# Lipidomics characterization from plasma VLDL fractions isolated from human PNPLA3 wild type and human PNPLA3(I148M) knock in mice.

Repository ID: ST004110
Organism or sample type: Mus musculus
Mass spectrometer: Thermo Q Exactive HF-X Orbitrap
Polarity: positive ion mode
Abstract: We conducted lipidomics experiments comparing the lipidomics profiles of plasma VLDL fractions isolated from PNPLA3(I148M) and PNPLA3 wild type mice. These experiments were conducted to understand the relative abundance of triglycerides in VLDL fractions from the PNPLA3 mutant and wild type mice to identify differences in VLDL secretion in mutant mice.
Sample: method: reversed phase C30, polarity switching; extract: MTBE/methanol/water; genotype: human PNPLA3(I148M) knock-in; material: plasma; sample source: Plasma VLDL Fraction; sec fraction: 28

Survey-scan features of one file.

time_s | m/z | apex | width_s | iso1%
851 | 213.1599 | 2.1e5 | 9 | -
852 | 225.0958 | 8.8e5 | 9 | -
852 | 217.1048 | 3.8e5 | 6 | -
852 | 239.1279 | 3.2e5 | 8 | -
852 | 752.5217 | 3.0e5 | 10 | -
852 | 319.1729 | 2.8e5 | 10 | -
852 | 204.0981 | 2.7e5 | 7 | -
852 | 285.1310 | 2.6e5 | 4 | -
852 | 477.4781 | 2.6e5 | 4 | -
852 | 213.1964 | 2.3e5 | 10 | -
852 | 721.5865 | 2.3e5 | 6 | -
852 | 213.0984 | 2.3e5 | 12 | -
852 | 260.1356 | 2.3e5 | 4 | -
852 | 700.6073 | 2.2e5 | 8 | -
852 | 209.1029 | 2.0e5 | 5 | -
853 | 745.6570 | 9.4e5 | 8 | -
853 | 774.6927 | 5.4e5 | 13 | -
853 | 786.6871 | 5.3e5 | 8 | -
853 | 327.2505 | 5.1e5 | 6 | -
853 | 337.1046 | 4.0e5 | 9 | -
853 | 408.3089 | 3.9e5 | 9 | -
853 | 729.6590 | 3.8e5 | 8 | -
853 | 213.1347 | 3.8e5 | 24 | -
853 | 549.5361 | 3.2e5 | 10 | -
853 | 332.1492 | 3.2e5 | 9 | -
853 | 227.1502 | 3.1e5 | 5 | -
853 | 303.1176 | 3.1e5 | 4 | -
853 | 273.1674 | 2.8e5 | 6 | -
853 | 353.1546 | 2.8e5 | 10 | -
853 | 250.1779 | 2.8e5 | 5 | -
853 | 288.2531 | 2.8e5 | 7 | -
853 | 344.2279 | 2.6e5 | 8 | -
853 | 215.1505 | 2.6e5 | 8 | -
853 | 209.1396 | 2.6e5 | 8 | -
853 | 253.1409 | 2.5e5 | 10 | -
853 | 223.1553 | 2.5e5 | 11 | -
853 | 323.2985 | 2.4e5 | 4 | -
853 | 786.6712 | 2.1e5 | 4 | -
853 | 584.5018 | 3.9e5 | 3 | -
853 | 367.3250 | 3.3e5 | 9 | -
